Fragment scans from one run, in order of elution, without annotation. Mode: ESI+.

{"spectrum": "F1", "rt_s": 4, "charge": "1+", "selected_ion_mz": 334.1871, "msms": {"95.1198": 0.069,"97.0665": 0.385,"99.0628": 0.161,"101.0937": 0.316,"109.0955": 0.110,"111.0891": 0.175,"113.0990": 0.214,"115.0915": 0.209,"123.0798": 0.128,"125.1181": 0.110,"131.0281": 0.078,"141.1321": 0.145,"149.0523": 0.224,"155.0899": 0.113,"157.0766": 0.134,"165.1068": 0.068,"167.1168": 0.166,"169.1300": 0.259,"171.1457": 0.266,"183.1501": 0.085,"204.1733": 0.096,"257.1453": 0.082,"271.0424": 0.077,"274.1700": 0.070,"289.2288": 0.124,"299.2457": 0.095,"316.2070": 0.265,"317.1553": 1.000}}

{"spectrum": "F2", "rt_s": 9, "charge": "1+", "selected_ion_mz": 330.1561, "msms": {"99.0930": 0.036,"157.0909": 0.043,"169.0903": 0.093,"182.2330": 0.027,"184.0962": 0.032,"186.0906": 0.091,"193.0248": 0.028,"197.2004": 0.033,"207.1104": 0.114,"239.0887": 0.038,"244.9448": 0.045,"251.2277": 0.027,"252.9327": 0.072,"253.8610": 0.042,"255.2083": 0.049,"256.0855": 0.058,"258.1404": 0.028,"267.1634": 0.050,"270.1213": 0.065,"272.2293": 0.058,"283.9211": 0.049,"285.3358": 0.062,"286.2326": 0.046,"287.2779": 0.051,"295.1500": 0.229,"312.1551": 0.356,"313.1726": 1.000,"313.8150": 0.038}}

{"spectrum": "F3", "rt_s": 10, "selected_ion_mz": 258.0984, "msms": {"145.0915": 0.028,"156.0457": 0.023,"199.1931": 0.082,"212.1995": 0.044,"213.1159": 0.149,"215.0543": 0.031,"216.1862": 0.024,"223.2038": 0.161,"230.2162": 0.060,"240.1137": 0.154,"241.1140": 1.000,"243.2579": 0.021}}

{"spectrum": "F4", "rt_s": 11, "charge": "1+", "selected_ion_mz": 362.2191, "msms": {"99.0424": 0.091,"101.1327": 0.039,"111.0217": 0.064,"113.0896": 0.085,"115.1295": 0.033,"121.0593": 0.029,"123.1175": 0.047,"141.1577": 0.030,"157.0691": 0.072,"167.1588": 0.030,"169.1395": 0.042,"171.1903": 0.030,"215.1757": 0.038,"247.0913": 0.034,"275.2193": 0.031,"276.9822": 0.031,"285.1438": 0.052,"299.0742": 0.097,"300.9655": 0.051,"302.1951": 0.092,"303.1539": 0.051,"305.1441": 0.046,"317.0961": 0.040,"319.0185": 0.034,"327.1431": 0.179,"343.3410": 0.031,"344.1945": 0.177,"345.1852": 1.000}}

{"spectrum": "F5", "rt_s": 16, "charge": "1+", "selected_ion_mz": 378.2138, "msms": {"97.0647": 0.779,"99.0440": 1.000,"113.0598": 0.544,"218.7531": 0.371,"360.1110": 0.979,"360.2093": 0.408}}

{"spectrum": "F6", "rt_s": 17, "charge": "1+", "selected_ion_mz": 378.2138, "msms": {"97.0492": 0.254,"99.0914": 0.518,"101.1084": 0.123,"113.0451": 0.281,"115.1447": 0.197,"123.1583": 0.157,"141.1523": 0.118,"157.1435": 0.234,"183.2111": 0.150,"191.0624": 0.097,"240.1149": 0.099,"248.2445": 0.186,"259.0557": 0.099,"266.0528": 0.106,"288.1914": 0.101,"290.2212": 0.106,"292.9263": 0.373,"296.3664": 0.133,"315.2600": 0.272,"316.2752": 0.140,"318.1629": 0.118,"320.0636": 0.117,"334.3243": 0.139,"336.2217": 0.163,"342.0211": 0.232,"343.1595": 0.398,"360.1630": 0.739,"361.1650": 1.000}}

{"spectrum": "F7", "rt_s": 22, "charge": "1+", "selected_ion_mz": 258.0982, "msms": {"197.1314": 0.022,"202.2363": 0.022,"213.1554": 0.068,"223.1228": 0.091,"240.1306": 0.217,"241.2043": 1.000}}

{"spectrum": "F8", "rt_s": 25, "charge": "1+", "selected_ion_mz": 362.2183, "msms": {"97.0848": 0.086,"99.0857": 0.154,"101.0722": 0.101,"110.8760": 0.039,"113.0587": 0.089,"115.1407": 0.046,"123.1561": 0.050,"130.9568": 0.050,"139.0249": 0.058,"141.0930": 0.052,"155.1181": 0.048,"157.1001": 0.128,"215.1251": 0.046,"227.1214": 0.053,"232.1979": 0.042,"275.1302": 0.040,"285.1223": 0.069,"287.3076": 0.046,"299.1562": 0.108,"301.1181": 0.056,"303.0674": 0.047,"317.2004": 0.098,"318.1953": 0.039,"319.2044": 0.035,"327.1406": 0.158,"344.1414": 0.223,"345.1665": 1.000,"346.0722": 0.038}}

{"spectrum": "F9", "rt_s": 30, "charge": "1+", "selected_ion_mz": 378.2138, "msms": {"97.0649": 1.000,"99.0444": 0.707,"120.0083": 0.461,"127.0751": 0.415,"140.0873": 0.324,"141.0906": 0.713,"150.8872": 0.422,"254.0249": 0.413,"323.2670": 0.372,"324.8918": 0.386,"340.2872": 0.394,"360.1139": 0.919}}

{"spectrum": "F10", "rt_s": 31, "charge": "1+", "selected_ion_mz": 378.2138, "msms": {"97.0918": 0.225,"97.9783": 0.101,"99.1007": 0.593,"101.0778": 0.166,"111.1218": 0.158,"113.0425": 0.477,"115.0898": 0.445,"123.1439": 0.284,"125.0762": 0.144,"141.1415": 0.156,"142.1188": 0.165,"157.0861": 0.280,"165.2009": 0.174,"171.0831": 0.204,"183.1557": 0.116,"201.0922": 0.140,"203.0655": 0.115,"247.1741": 0.134,"292.9301": 0.254,"311.2499": 0.148,"315.0735": 0.121,"318.1545": 0.360,"320.3881": 0.118,"334.0602": 0.314,"343.2116": 0.254,"350.2618": 0.107,"360.1110": 0.973,"361.1544": 1.000}}

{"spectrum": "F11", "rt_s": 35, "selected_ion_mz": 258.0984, "msms": {"153.1461": 0.026,"169.1334": 0.022,"213.1911": 0.072,"216.2495": 0.024,"222.2721": 0.052,"223.1810": 0.081,"230.0418": 0.029,"239.1911": 0.036,"240.1600": 0.308,"241.1016": 1.000}}

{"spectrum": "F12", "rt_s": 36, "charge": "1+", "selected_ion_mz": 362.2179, "msms": {"95.0966": 0.043,"97.1128": 0.041,"99.0251": 0.138,"101.0979": 0.070,"111.1517": 0.099,"113.0754": 0.157,"123.0872": 0.101,"139.0724": 0.044,"153.1292": 0.044,"157.0491": 0.093,"169.1841": 0.054,"201.1608": 0.035,"211.2044": 0.055,"213.1143": 0.037,"221.2095": 0.038,"251.2505": 0.037,"266.9838": 0.043,"275.2712": 0.049,"277.0797": 0.040,"280.8821": 0.049,"299.2390": 0.073,"302.1689": 0.104,"303.1275": 0.049,"305.0407": 0.039,"320.1675": 0.037,"327.1588": 0.200,"344.1330": 0.206,"345.1386": 1.000}}

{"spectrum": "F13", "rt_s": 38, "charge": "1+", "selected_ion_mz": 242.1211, "msms": {"88.0079": 0.041,"123.1287": 0.120,"125.0930": 0.055,"135.0479": 0.053,"153.1202": 0.053,"156.9893": 0.054,"158.0379": 0.029,"164.0911": 0.105,"169.1568": 0.028,"169.9738": 0.046,"179.1685": 0.100,"182.1234": 0.595,"183.1791": 0.099,"184.1132": 0.205,"185.0755": 0.062,"198.1363": 0.186,"198.9988": 0.039,"200.1436": 0.207,"207.1333": 0.060,"210.0806": 0.046,"214.1691": 0.111,"215.2133": 0.055,"216.1555": 0.040,"218.1708": 0.092,"220.2665": 0.065,"224.0815": 1.000,"225.1802": 0.895}}

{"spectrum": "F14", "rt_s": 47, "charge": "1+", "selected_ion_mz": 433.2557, "msms": {"99.1138": 0.080,"127.1418": 0.135,"141.1555": 0.258,"211.0801": 0.204,"240.1510": 0.066,"245.1623": 0.065,"247.2359": 0.068,"271.0598": 0.064,"275.1434": 0.231,"289.1505": 0.241,"303.0724": 0.099,"313.1465": 0.157,"320.9065": 0.395,"322.8570": 0.332,"324.1615": 0.084,"335.1808": 0.092,"345.2620": 0.208,"357.2676": 0.080,"359.2097": 0.114,"373.1176": 0.350,"375.0997": 0.301,"387.2231": 0.106,"389.1579": 0.222,"397.0571": 0.133,"398.2582": 0.079,"405.1531": 0.121,"415.1506": 1.000,"416.1794": 0.842}}

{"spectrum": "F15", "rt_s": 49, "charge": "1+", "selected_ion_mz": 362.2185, "msms": {"97.0792": 0.098,"99.0400": 0.143,"111.0711": 0.033,"113.1062": 0.084,"115.1335": 0.070,"123.0637": 0.080,"147.1179": 0.032,"153.0821": 0.042,"157.1417": 0.091,"163.2026": 0.032,"169.0589": 0.027,"215.1385": 0.039,"227.1585": 0.032,"257.0511": 0.044,"258.0481": 0.030,"276.8667": 0.031,"294.9417": 0.032,"299.1193": 0.069,"303.2279": 0.073,"304.2754": 0.042,"305.0959": 0.041,"317.1596": 0.047,"318.0809": 0.057,"319.2067": 0.029,"320.1650": 0.038,"327.0338": 0.171,"344.2361": 0.129,"345.1947": 1.000}}

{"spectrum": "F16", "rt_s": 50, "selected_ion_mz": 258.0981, "msms": {"115.1406": 0.021,"139.1410": 0.023,"160.1989": 0.037,"183.1349": 0.037,"198.0761": 0.055,"199.1086": 0.065,"200.0025": 0.065,"201.0583": 0.029,"208.2088": 0.028,"212.1805": 0.128,"213.1574": 0.120,"214.1772": 0.028,"216.1689": 0.022,"223.1936": 0.124,"230.1567": 0.061,"240.1685": 0.307,"241.1215": 1.000}}

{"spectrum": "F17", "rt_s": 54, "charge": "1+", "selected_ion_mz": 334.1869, "msms": {"97.0499": 0.367,"109.1112": 0.130,"113.1174": 0.306,"115.0776": 0.215,"121.1353": 0.069,"123.0987": 0.172,"131.1703": 0.200,"139.1571": 0.085,"141.1491": 0.112,"143.0894": 0.051,"149.1833": 0.242,"153.2022": 0.053,"155.0758": 0.079,"157.1376": 0.144,"167.1452": 0.233,"169.1759": 0.269,"171.1149": 0.351,"187.2080": 0.048,"204.1862": 0.095,"249.0872": 0.047,"257.1524": 0.124,"271.2108": 0.095,"274.2071": 0.104,"275.1779": 0.048,"276.2394": 0.063,"299.1183": 0.211,"316.3177": 0.320,"317.1712": 1.000}}

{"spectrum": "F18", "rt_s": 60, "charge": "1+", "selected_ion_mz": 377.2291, "msms": {"133.0941": 0.060,"155.1341": 0.057,"167.1306": 0.057,"170.9812": 0.072,"195.1060": 0.074,"205.0948": 0.062,"208.9710": 0.075,"219.0342": 0.072,"247.1796": 0.073,"273.1223": 0.118,"279.0728": 0.070,"289.1349": 0.181,"291.2306": 0.060,"305.1638": 0.069,"313.2448": 0.056,"315.2083": 0.115,"317.0247": 0.483,"317.9768": 0.070,"319.1388": 0.235,"331.2663": 0.095,"333.1399": 0.129,"335.2704": 0.087,"340.9710": 0.156,"342.0670": 0.122,"347.2618": 0.055,"350.1304": 0.063,"359.1962": 1.000,"360.2924": 0.310}}

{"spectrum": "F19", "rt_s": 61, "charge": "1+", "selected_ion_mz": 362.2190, "msms": {"97.1260": 0.101,"99.1142": 0.135,"101.1189": 0.049,"113.1396": 0.058,"115.0932": 0.060,"123.0597": 0.090,"131.1003": 0.024,"139.1701": 0.068,"145.1367": 0.027,"157.1516": 0.068,"165.0092": 0.038,"169.1291": 0.023,"181.0856": 0.027,"213.2067": 0.026,"245.0244": 0.026,"277.1410": 0.061,"297.3664": 0.029,"299.1931": 0.068,"302.0827": 0.121,"303.0117": 0.110,"304.1086": 0.029,"305.2449": 0.057,"311.1542": 0.023,"317.1165": 0.048,"318.0655": 0.024,"327.2376": 0.206,"344.2220": 0.211,"345.1460": 1.000}}

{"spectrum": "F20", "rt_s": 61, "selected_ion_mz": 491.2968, "msms": {"113.1296": 0.336,"114.9819": 0.394,"129.9435": 0.430,"158.1272": 0.512,"197.0789": 0.578,"255.1256": 0.414,"294.1127": 0.482,"294.9974": 0.368,"345.2326": 0.478,"371.1649": 1.000,"435.1198": 0.494}}

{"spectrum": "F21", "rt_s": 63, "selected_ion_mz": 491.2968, "msms": {"122.9474": 0.128,"180.1367": 0.123,"211.0131": 0.148,"237.1257": 0.103,"303.2272": 0.124,"317.2053": 0.113,"327.1703": 0.117,"329.0905": 0.152,"361.1541": 0.135,"371.2296": 0.121,"377.1977": 0.122,"393.1257": 0.200,"403.2123": 0.360,"406.9604": 0.235,"417.2372": 0.231,"419.2717": 0.130,"429.1784": 0.126,"431.1270": 0.531,"432.2156": 0.380,"433.2279": 0.506,"434.0862": 0.115,"435.1200": 0.147,"447.2433": 0.262,"455.2804": 0.277,"456.1853": 0.407,"472.2382": 0.161,"473.2283": 0.915,"474.2477": 1.000}}

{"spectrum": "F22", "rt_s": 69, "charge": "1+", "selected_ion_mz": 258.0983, "msms": {"156.0851": 0.021,"183.1398": 0.023,"187.1242": 0.053,"198.1622": 0.058,"199.1690": 0.047,"213.1904": 0.097,"217.0180": 0.021,"222.8376": 0.067,"226.2587": 0.032,"240.1616": 0.236,"241.0634": 1.000,"241.9811": 0.029}}

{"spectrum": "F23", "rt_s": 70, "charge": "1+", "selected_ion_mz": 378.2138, "msms": {"97.0355": 0.453,"97.0646": 0.687,"99.0440": 1.000,"111.0435": 0.501,"113.0604": 0.572,"115.0759": 0.751,"123.0807": 0.732,"138.9920": 0.518,"209.8010": 0.531,"220.2558": 0.612,"291.0372": 0.524,"306.1862": 0.406,"322.1085": 0.519,"360.1198": 0.811,"360.2365": 0.729}}

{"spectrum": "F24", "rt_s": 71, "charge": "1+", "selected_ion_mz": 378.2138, "msms": {"97.0612": 0.194,"99.0912": 0.267,"111.1341": 0.110,"113.1150": 0.140,"115.0994": 0.149,"123.0567": 0.147,"123.9169": 0.090,"141.1035": 0.071,"155.0682": 0.068,"157.0267": 0.223,"171.1435": 0.069,"191.1185": 0.070,"204.0938": 0.168,"231.1456": 0.115,"248.1640": 0.190,"258.0410": 0.088,"293.1092": 0.143,"301.2090": 0.071,"315.0217": 0.125,"318.1379": 0.238,"320.1613": 0.088,"327.2280": 0.085,"332.3793": 0.091,"342.3218": 0.138,"343.1599": 0.312,"347.9915": 0.094,"360.1457": 1.000,"361.1848": 0.940}}

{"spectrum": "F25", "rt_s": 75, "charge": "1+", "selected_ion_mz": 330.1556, "msms": {"138.1519": 0.038,"165.0471": 0.022,"169.1654": 0.175,"186.1843": 0.066,"187.1053": 0.033,"207.1714": 0.120,"213.2249": 0.037,"223.1775": 0.032,"238.2222": 0.028,"241.9845": 0.031,"245.0505": 0.038,"252.0847": 0.030,"253.1856": 0.148,"255.1968": 0.038,"256.2946": 0.077,"267.2151": 0.138,"270.1839": 0.094,"271.1650": 0.031,"272.2192": 0.048,"284.2108": 0.065,"285.9961": 0.027,"287.1659": 0.049,"289.0621": 0.038,"295.2316": 0.150,"302.0521": 0.036,"312.2064": 0.334,"313.0965": 1.000,"314.6744": 0.024}}

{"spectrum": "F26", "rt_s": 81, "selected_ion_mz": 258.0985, "msms": {"153.0616": 0.021,"212.1609": 0.036,"213.1590": 0.043,"222.1249": 0.031,"223.1829": 0.063,"240.0699": 0.159,"241.1199": 1.000}}

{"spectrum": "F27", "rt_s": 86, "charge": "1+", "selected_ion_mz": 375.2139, "msms": {"113.0741": 0.068,"123.1185": 0.057,"181.1359": 0.091,"189.2148": 0.091,"203.2076": 0.080,"213.0912": 0.072,"253.1452": 0.053,"255.1403": 0.120,"271.0782": 0.118,"277.1768": 0.058,"287.0917": 0.206,"290.9258": 0.089,"298.1258": 0.068,"300.3052": 0.079,"307.2400": 0.049,"312.1021": 0.091,"315.0909": 0.325,"317.1736": 0.076,"319.0525": 0.176,"322.2925": 0.057,"331.1195": 0.224,"332.0058": 0.047,"333.2198": 0.099,"339.1047": 0.231,"340.2507": 0.131,"347.1639": 0.108,"357.1111": 1.000,"358.1107": 0.659}}

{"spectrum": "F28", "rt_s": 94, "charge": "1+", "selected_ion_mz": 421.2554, "msms": {"123.0688": 0.037,"137.0732": 0.049,"199.2439": 0.039,"209.0110": 0.038,"217.1593": 0.039,"227.1421": 0.045,"251.1125": 0.055,"265.1223": 0.043,"277.1776": 0.053,"291.0018": 0.050,"308.9211": 0.054,"319.3220": 0.042,"322.9764": 0.047,"333.1494": 0.165,"349.0920": 0.052,"358.4269": 0.045,"359.2298": 0.041,"361.0749": 0.208,"363.1024": 0.155,"375.2774": 0.089,"376.9932": 0.136,"379.1618": 0.044,"385.1207": 0.089,"391.1614": 0.037,"393.3824": 0.051,"403.1659": 1.000,"404.1724": 0.200,"412.2507": 0.052}}

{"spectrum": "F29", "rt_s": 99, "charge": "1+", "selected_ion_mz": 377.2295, "msms": {"162.9075": 0.076,"169.0231": 0.064,"191.1931": 0.071,"207.0497": 0.069,"233.2564": 0.069,"237.2559": 0.065,"246.9836": 0.089,"262.9536": 0.070,"271.3174": 0.086,"289.1285": 0.194,"291.1933": 0.074,"292.9714": 0.072,"295.1794": 0.124,"303.2074": 0.096,"312.6778": 0.080,"313.3738": 0.080,"317.1514": 0.497,"319.1190": 0.200,"331.2684": 0.113,"332.1950": 0.084,"333.1219": 0.215,"335.1180": 0.085,"341.1157": 0.144,"342.0656": 0.112,"349.3594": 0.072,"350.0844": 0.105,"359.1387": 1.000,"360.0833": 0.209}}

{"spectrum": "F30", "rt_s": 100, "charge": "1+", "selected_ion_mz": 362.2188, "msms": {"99.1069": 0.102,"101.0701": 0.063,"111.0686": 0.069,"113.0868": 0.121,"115.0388": 0.047,"123.1279": 0.030,"127.0717": 0.030,"141.1124": 0.038,"157.0640": 0.113,"169.1504": 0.054,"177.1286": 0.037,"181.0544": 0.061,"239.0760": 0.028,"275.2416": 0.042,"279.1713": 0.038,"285.1609": 0.070,"291.2241": 0.030,"299.0555": 0.070,"301.0318": 0.036,"302.3130": 0.114,"303.0900": 0.116,"304.0922": 0.048,"305.1180": 0.063,"319.1352": 0.067,"320.2117": 0.047,"327.1669": 0.167,"345.1712": 1.000,"346.0542": 0.040}}

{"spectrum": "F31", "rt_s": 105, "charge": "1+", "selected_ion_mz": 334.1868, "msms": {"97.0956": 0.331,"99.1368": 0.173,"101.1261": 0.366,"109.0504": 0.164,"111.1259": 0.106,"113.0938": 0.205,"115.1357": 0.197,"123.1163": 0.128,"125.1588": 0.085,"127.0086": 0.052,"131.0532": 0.076,"139.0905": 0.079,"141.1498": 0.067,"149.0994": 0.212,"157.1012": 0.111,"167.1446": 0.131,"169.1905": 0.276,"171.1432": 0.341,"183.0814": 0.053,"204.1721": 0.109,"242.8160": 0.083,"257.1781": 0.068,"271.1868": 0.060,"274.9928": 0.121,"293.9568": 0.062,"299.1653": 0.162,"316.1986": 0.269,"317.0925": 1.000}}

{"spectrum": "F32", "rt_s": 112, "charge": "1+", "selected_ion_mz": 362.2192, "msms": {"97.0972": 0.095,"99.1270": 0.125,"101.0690": 0.047,"109.1043": 0.046,"111.0613": 0.057,"113.0580": 0.069,"115.1137": 0.053,"123.1091": 0.077,"127.1188": 0.031,"131.1343": 0.036,"149.0733": 0.038,"157.1118": 0.122,"255.2791": 0.029,"271.2736": 0.044,"277.1021": 0.034,"281.1479": 0.044,"285.2418": 0.029,"299.0538": 0.068,"302.2439": 0.095,"303.0478": 0.045,"305.0647": 0.050,"311.1834": 0.032,"317.1693": 0.092,"319.1487": 0.031,"327.1729": 0.188,"343.2709": 0.033,"344.2635": 0.280,"345.2006": 1.000}}

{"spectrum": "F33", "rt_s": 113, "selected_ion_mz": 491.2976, "msms": {"275.0477": 0.092,"283.2171": 0.113,"287.1551": 0.083,"307.0769": 0.103,"309.1727": 0.112,"371.2020": 0.140,"372.2098": 0.088,"373.1920": 0.084,"387.3569": 0.138,"389.0236": 0.098,"393.1208": 0.136,"403.2578": 0.172,"404.3268": 0.111,"405.9798": 0.134,"407.1150": 0.116,"417.2632": 0.223,"431.0887": 0.744,"432.3795": 0.154,"433.1637": 0.428,"435.1001": 0.094,"445.3165": 0.118,"446.9965": 0.227,"449.3222": 0.139,"455.1994": 0.247,"456.1717": 0.141,"472.4469": 0.142,"473.3196": 1.000,"474.3114": 0.673}}

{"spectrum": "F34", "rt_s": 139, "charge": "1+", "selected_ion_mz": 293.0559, "msms": {"197.0610": 0.357,"215.0474": 1.000,"242.9759": 0.124,"260.9807": 0.925,"275.0526": 0.618}}

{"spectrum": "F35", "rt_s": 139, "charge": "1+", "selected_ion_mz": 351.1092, "msms": {"134.1475": 0.079,"163.1377": 0.127,"167.0680": 0.053,"171.1594": 0.230,"172.1610": 0.109,"192.1120": 0.061,"193.1587": 0.062,"210.0436": 1.000,"211.1953": 0.264,"218.1559": 0.245,"219.1412": 0.088,"237.2362": 0.050,"239.2472": 0.054,"245.1085": 0.051,"267.1798": 0.050,"291.0759": 0.179,"293.0759": 0.330,"303.3169": 0.063,"304.3530": 0.150,"305.2783": 0.074,"308.1633": 0.189,"315.3276": 0.056,"318.3695": 0.062,"319.1414": 0.071,"331.2483": 0.152,"332.3454": 0.563,"333.2317": 0.623,"334.0839": 0.054}}

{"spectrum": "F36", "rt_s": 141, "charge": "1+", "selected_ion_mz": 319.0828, "msms": {"124.0214": 0.089,"133.0519": 0.187,"157.1165": 0.126,"169.1730": 0.078,"177.0562": 0.156,"185.2001": 0.069,"221.2350": 1.000,"235.0942": 0.087,"241.0248": 0.081,"244.1341": 0.108,"257.1132": 0.113,"259.1224": 0.163,"260.2373": 0.091,"265.2803": 0.210,"273.2393": 0.114,"274.1898": 0.149,"275.2204": 0.177,"276.0973": 0.070,"277.2010": 0.144,"283.0779": 0.085,"286.0341": 0.104,"287.2019": 0.238,"289.1312": 0.101,"290.3010": 0.176,"300.3740": 0.403,"301.0981": 0.473,"302.1149": 0.450,"309.1941": 0.087}}

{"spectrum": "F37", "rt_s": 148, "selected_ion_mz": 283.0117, "msms": {"89.0492": 0.566,"133.0315": 0.977,"177.0783": 1.000,"195.0675": 0.180,"221.1393": 0.121,"223.0215": 0.033,"239.2167": 0.167,"265.1833": 0.715}}

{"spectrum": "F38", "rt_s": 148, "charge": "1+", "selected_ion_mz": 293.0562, "msms": {"197.0548": 0.362,"215.0735": 0.973,"243.0379": 0.137,"260.9961": 1.000,"275.0640": 0.579}}

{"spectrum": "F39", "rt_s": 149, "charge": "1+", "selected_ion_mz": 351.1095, "msms": {"104.9925": 1.000,"123.0421": 0.077,"128.9535": 0.079,"134.0214": 0.048,"136.0487": 0.112,"158.0304": 0.081,"163.1168": 0.071,"164.1222": 0.077,"171.1207": 0.196,"186.9960": 0.950,"191.0920": 0.065,"192.0964": 0.242,"193.0930": 0.093,"210.1284": 0.105,"211.1343": 0.055,"237.0514": 0.083,"237.1105": 0.144,"238.0563": 0.073,"291.0651": 0.050,"293.1356": 0.084,"296.7908": 0.048,"308.1712": 0.060,"315.7760": 0.052}}

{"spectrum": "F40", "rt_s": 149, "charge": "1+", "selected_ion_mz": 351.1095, "msms": {"137.0712": 0.024,"171.1512": 0.031,"191.1673": 0.021,"210.1780": 0.091,"211.0957": 0.039,"237.0559": 0.121,"238.0963": 0.109,"263.2001": 0.020,"268.0611": 0.022,"269.0020": 1.000,"291.1129": 0.086,"293.1364": 0.030,"305.3133": 0.029,"308.2568": 0.024,"315.2161": 0.022,"319.2047": 0.022,"332.3123": 0.055,"333.2025": 0.081}}

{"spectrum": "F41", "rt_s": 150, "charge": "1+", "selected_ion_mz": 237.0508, "msms": {"104.1347": 0.090,"116.1478": 0.031,"119.0616": 0.210,"122.1053": 0.129,"131.1702": 0.068,"135.0787": 0.027,"136.9764": 0.024,"141.1080": 0.030,"161.1898": 0.037,"173.1550": 0.083,"177.1477": 0.059,"191.1515": 0.037,"195.2463": 0.070,"201.0737": 0.051,"205.0315": 1.000,"219.1719": 0.398,"220.1291": 0.024}}

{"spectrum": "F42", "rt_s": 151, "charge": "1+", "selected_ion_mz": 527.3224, "msms": {"397.2095": 1.000}}

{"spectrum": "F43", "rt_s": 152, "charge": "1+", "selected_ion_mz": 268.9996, "msms": {"104.9925": 1.000,"186.9961": 0.151,"193.1318": 0.266,"194.1357": 0.033}}

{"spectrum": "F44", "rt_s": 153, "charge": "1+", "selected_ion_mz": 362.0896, "msms": {"207.0544": 0.535,"265.0800": 1.000,"282.1246": 0.126,"329.1634": 0.028}}

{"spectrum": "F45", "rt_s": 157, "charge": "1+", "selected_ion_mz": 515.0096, "msms": {"104.9925": 0.328,"186.9961": 1.000,"268.9996": 0.495}}

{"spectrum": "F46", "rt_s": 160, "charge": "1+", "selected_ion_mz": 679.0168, "msms": {"104.9925": 0.109,"186.9962": 0.479,"268.9996": 1.000}}

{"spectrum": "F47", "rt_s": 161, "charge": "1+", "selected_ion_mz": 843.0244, "msms": {"514.9932": 0.157,"596.9686": 0.048,"678.0390": 0.077,"678.9989": 1.000,"760.9507": 0.424}}

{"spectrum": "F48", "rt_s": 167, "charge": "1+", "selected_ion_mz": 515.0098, "msms": {"104.9926": 0.329,"186.9962": 1.000,"268.9997": 0.477}}

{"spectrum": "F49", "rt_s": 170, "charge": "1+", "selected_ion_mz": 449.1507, "msms": {"128.9539": 0.022,"260.9935": 0.093,"337.0251": 0.546,"393.0880": 1.000,"449.1455": 0.117}}

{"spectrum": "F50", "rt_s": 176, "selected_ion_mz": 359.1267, "msms": {"265.9787": 0.132,"282.0412": 0.064,"283.1963": 0.077,"284.0199": 0.847,"301.0421": 0.022,"324.0818": 0.605,"342.0177": 1.000}}

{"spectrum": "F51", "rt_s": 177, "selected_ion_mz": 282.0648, "msms": {"106.0657": 0.040,"114.0665": 0.029,"130.1499": 0.027,"138.0225": 0.060,"142.9994": 0.023,"145.0743": 0.024,"150.0780": 0.093,"163.8863": 0.027,"189.0973": 0.070,"190.1042": 0.029,"195.0916": 0.028,"200.8402": 0.028,"202.1077": 0.037,"205.1054": 0.106,"206.1117": 0.348,"207.1178": 0.157,"212.1297": 0.148,"220.1166": 0.047,"221.1229": 1.000,"222.1290": 0.990,"228.9751": 0.022,"249.1181": 0.156,"250.1182": 0.093,"250.1403": 0.122,"250.1776": 0.042,"252.1148": 0.246,"261.0647": 0.026}}

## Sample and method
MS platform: LTQ Velos ETD
Run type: pooled QC
Method: lipidomics LC-MS/MS positive mode
Title: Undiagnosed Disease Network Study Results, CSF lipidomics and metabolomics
